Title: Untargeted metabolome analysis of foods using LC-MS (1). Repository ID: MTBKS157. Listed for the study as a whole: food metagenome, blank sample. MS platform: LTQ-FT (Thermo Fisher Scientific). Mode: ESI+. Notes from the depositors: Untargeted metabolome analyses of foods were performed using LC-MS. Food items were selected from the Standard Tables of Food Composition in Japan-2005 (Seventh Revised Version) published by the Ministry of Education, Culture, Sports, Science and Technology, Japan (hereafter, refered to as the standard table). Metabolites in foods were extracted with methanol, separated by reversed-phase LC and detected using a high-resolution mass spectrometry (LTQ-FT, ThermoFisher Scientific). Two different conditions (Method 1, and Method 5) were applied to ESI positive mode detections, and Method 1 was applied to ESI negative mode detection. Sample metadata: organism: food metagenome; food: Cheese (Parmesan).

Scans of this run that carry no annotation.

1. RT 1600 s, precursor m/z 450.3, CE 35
129.1 12
147.0 9
186.0 23
186.8 5
204.1 100
219.0 10
246.4 4
247.1 18
284.1 17
285.1 34
304.2 21
322.2 12
343.2 8
351.4 69
415.3 77
432.4 19

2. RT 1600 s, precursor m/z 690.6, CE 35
251.3 8
319.3 6
347.5 5
358.2 4
372.4 4
481.9 8
524.1 28
524.7 37
525.3 100
526.2 55
543.2 10
561.1 13
570.3 4
588.7 7
594.0 7
607.2 16
608.1 9
611.9 4
624.4 9
628.1 8
644.5 32
646.3 4
646.9 18
652.2 10
654.6 25
672.2 5
674.6 9
680.2 29

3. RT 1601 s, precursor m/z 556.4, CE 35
318.0 7
391.1 100
515.2 28
538.6 8

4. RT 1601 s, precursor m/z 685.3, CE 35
420.7 4
520.3 100

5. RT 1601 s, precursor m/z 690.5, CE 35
298.3 32
372.2 60
377.9 39
503.1 23
524.8 75
525.9 100
547.0 85
575.5 46
620.3 24
646.5 40

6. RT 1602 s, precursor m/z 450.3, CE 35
129.0 4
147.2 6
186.0 45
187.2 8
204.1 100
219.1 14
247.0 15
284.1 14
285.2 23
304.1 18
321.8 6
333.2 6
351.3 64
414.2 8
415.4 38
432.4 21

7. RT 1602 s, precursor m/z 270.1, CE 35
110.1 9
156.0 100
224.2 61
252.0 53

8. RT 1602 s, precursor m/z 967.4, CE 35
491.3 58
747.5 23
780.1 51
784.4 28
801.9 83
848.7 49
850.8 75
872.4 100
884.0 60

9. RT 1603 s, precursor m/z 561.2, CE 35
244.0 3
340.1 100
358.3 9
396.1 5
460.3 40
471.3 15
489.3 20
543.3 92
544.5 7

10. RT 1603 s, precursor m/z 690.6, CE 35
268.1 38
463.2 37
524.7 52
525.6 100
610.8 12
615.9 34
646.7 24

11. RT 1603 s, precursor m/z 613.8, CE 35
237.7 7
292.2 19
295.2 7
318.1 9
329.1 36
382.0 20
405.3 10
428.4 6
430.2 13
438.3 13
441.2 29
446.3 9
448.2 100
449.2 39
451.1 21
453.5 21
454.3 7
481.8 10
486.8 32
530.6 32
531.3 33
533.4 9
534.4 12
550.4 13
551.4 6
567.6 10
595.4 40
596.4 16

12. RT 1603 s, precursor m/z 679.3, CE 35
244.2 5
266.2 8
299.2 5
305.2 6
323.1 6
408.4 10
418.3 6
419.3 4
436.3 100
542.3 6
644.3 15
661.5 11
662.4 10

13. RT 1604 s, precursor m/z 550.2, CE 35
340.0 3
341.1 3
385.1 100

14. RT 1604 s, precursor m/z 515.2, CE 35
302.2 100

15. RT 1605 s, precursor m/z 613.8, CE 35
187.2 23
307.3 30
312.3 10
367.4 7
411.4 23
448.1 56
449.3 17
451.4 17
452.1 30
462.8 21
494.5 45
509.5 23
530.5 37
538.7 59
595.3 79
596.4 100
597.4 25

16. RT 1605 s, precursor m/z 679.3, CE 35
244.1 8
248.1 3
249.2 4
266.2 4
299.4 4
323.4 8
334.2 3
401.2 6
408.3 17
419.2 6
436.3 100
524.4 6
533.4 3
542.3 9
644.4 11
661.5 11
662.5 18

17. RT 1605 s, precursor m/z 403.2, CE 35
174.2 6
238.0 100
272.0 8
288.2 33
290.1 13
370.7 3
385.3 16
386.2 24

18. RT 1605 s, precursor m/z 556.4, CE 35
211.3 4
312.4 10
330.3 3
391.1 100
394.5 5
410.1 4
470.2 5
479.3 3
537.5 5
538.5 6
539.4 4

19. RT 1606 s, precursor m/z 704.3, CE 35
282.4 18
318.7 19
377.3 31
424.9 11
458.4 37
538.9 64
555.5 20
557.6 18
571.6 26
575.5 100
662.3 31
677.0 26
685.6 19
686.3 33

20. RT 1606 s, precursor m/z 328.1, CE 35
310.1 100

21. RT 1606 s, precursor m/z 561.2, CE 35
226.1 3
250.2 4
340.2 96
358.2 4
460.3 31
471.3 8
489.3 23
501.4 4
543.3 100
544.3 9

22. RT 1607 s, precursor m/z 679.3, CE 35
244.2 8
266.1 11
305.1 4
323.1 5
408.4 13
418.3 6
419.4 7
436.4 100
533.5 4
542.2 9
644.4 13
661.5 12
662.4 8

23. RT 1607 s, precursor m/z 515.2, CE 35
302.1 100

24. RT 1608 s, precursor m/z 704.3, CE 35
261.3 14
288.1 43
380.8 35
415.3 49
421.0 30
423.1 41
440.4 82
458.5 24
479.9 48
519.9 70
521.3 56
538.3 25
539.2 44
575.7 16
601.9 31
621.4 38
640.3 38
658.2 57
676.3 30
684.4 100
686.6 59
687.8 22

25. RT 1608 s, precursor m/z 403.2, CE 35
219.8 5
237.9 100
288.2 7
290.2 4
385.3 4
386.4 15

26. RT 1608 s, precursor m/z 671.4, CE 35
209.3 6
244.2 29
272.3 85
299.8 19
300.5 25
317.2 6
336.2 4
338.3 4
349.1 14
354.3 28
355.3 25
372.5 7
385.6 5
394.2 9
428.3 100
437.8 4
440.1 9
506.0 10
507.3 6
587.9 31
588.7 8
591.3 9
636.5 27
654.3 77
654.9 4

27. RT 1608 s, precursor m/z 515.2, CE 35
227.9 4
302.1 100
385.9 5
497.4 3

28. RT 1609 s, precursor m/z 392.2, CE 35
120.0 9
166.0 62
209.0 3
227.1 100

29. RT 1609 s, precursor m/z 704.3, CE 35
318.0 7
376.8 19
431.1 49
467.1 8
473.0 12
478.1 40
517.0 15
538.0 32
539.2 80
556.9 10
575.4 48
588.4 16
606.3 16
615.1 23
651.6 8
658.4 8
659.5 13
660.5 23
668.3 11
685.5 25
686.3 100
687.1 39

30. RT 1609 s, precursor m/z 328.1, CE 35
310.1 100

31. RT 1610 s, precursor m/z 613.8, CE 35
242.7 20
310.9 44
319.2 10
328.4 22
344.2 22
429.0 58
441.5 13
448.1 100
449.3 20
454.2 10
542.6 10
567.2 33
569.3 41
596.3 33

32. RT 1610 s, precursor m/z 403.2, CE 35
173.9 4
175.1 3
217.2 6
226.9 3
238.1 100
271.4 4
312.3 8
328.9 6
330.4 3
342.1 3
344.6 7
357.4 8
367.2 4
368.4 4
386.5 17
394.4 6

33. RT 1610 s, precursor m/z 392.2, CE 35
119.9 8
166.0 62
209.0 5
227.1 100

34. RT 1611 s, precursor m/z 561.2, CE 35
226.2 8
244.2 8
250.1 11
268.1 3
340.1 100
358.2 7
395.7 4
460.3 64
471.4 15
489.3 17
543.3 87
544.4 7

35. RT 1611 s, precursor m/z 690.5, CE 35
216.1 7
283.6 4
392.2 5
399.6 4
457.4 10
459.2 4
461.2 8
464.8 6
484.4 18
517.8 4
525.1 100
540.3 8
585.6 14
607.6 9
637.4 3
673.4 9

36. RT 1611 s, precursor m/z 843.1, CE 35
521.2 100
611.9 50
634.1 49
639.5 39
677.0 40

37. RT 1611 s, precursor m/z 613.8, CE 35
288.4 28
292.1 100
358.0 11
389.0 46
393.1 15
403.9 16
429.0 46
447.2 54
448.4 73
449.2 43
485.5 54
494.2 26
515.0 23
523.0 31
559.5 32
576.9 54
587.2 31
595.4 18
596.5 55

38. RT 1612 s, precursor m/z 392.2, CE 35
120.1 5
166.0 49
227.1 100

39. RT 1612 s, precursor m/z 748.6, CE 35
390.5 26
409.7 14
413.0 58
503.3 18
515.4 16
524.0 56
540.3 20
563.3 84
583.1 100
606.6 32
619.6 74
629.2 62
634.9 42
637.5 57
638.6 33
650.5 14
652.9 31
712.5 46

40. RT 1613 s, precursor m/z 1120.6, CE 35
724.4 20
752.6 29
869.0 62
889.2 23
890.4 74
917.2 33
922.0 48
1044.5 19
1058.4 16
1062.1 100
1084.1 43
1101.8 38

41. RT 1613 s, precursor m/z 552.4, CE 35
308.3 4
326.2 7
385.4 8
387.1 100
423.4 3
424.3 5
470.1 4
534.4 4
535.4 3

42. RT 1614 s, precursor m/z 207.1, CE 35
88.9 9
101.1 4
129.1 12
133.0 37
135.1 9
145.1 27
151.0 100
161.1 22
175.2 10
178.9 60
186.6 12
188.9 46
190.1 25
192.2 8
201.8 28

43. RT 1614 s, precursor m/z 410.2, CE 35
166.0 7
236.0 4
245.1 100
310.0 13
392.2 6
393.2 4

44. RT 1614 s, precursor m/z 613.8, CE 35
329.4 16
383.2 9
388.6 15
404.1 10
433.2 11
448.3 59
449.2 16
452.2 38
499.4 16
524.5 28
533.8 19
550.3 100
567.3 10
585.8 17
595.5 95
596.4 47

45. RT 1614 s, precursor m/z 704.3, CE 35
246.3 11
473.9 3
487.2 5
512.1 19
520.6 8
526.0 16
540.2 100
543.4 19
572.8 13
594.5 16
605.2 5
642.2 15
659.6 9
670.5 3
681.6 12
686.6 9
688.3 25
695.7 4

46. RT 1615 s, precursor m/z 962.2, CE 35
633.2 97
634.3 20
674.4 47
701.6 59
719.3 100
797.2 70
875.5 42
916.7 23

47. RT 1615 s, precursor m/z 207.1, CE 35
88.8 9
132.9 30
145.1 15
146.8 3
151.0 100
160.9 7
163.0 3
178.5 27
179.2 11
188.9 21

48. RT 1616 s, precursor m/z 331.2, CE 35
120.1 4
166.0 100
252.9 4
313.1 17

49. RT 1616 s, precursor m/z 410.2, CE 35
235.3 4
245.1 100
263.0 7
265.3 3
277.0 3
292.6 3
310.2 3
392.3 3

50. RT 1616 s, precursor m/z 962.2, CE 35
351.0 17
421.1 15
561.2 41
589.3 25
674.2 16
719.4 77
879.1 38
943.8 100

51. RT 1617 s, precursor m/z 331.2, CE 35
120.0 6
155.8 6
166.0 100
180.4 4
183.3 5
188.3 5
200.0 5
212.0 5
213.9 5
289.9 3
313.2 45
314.2 17
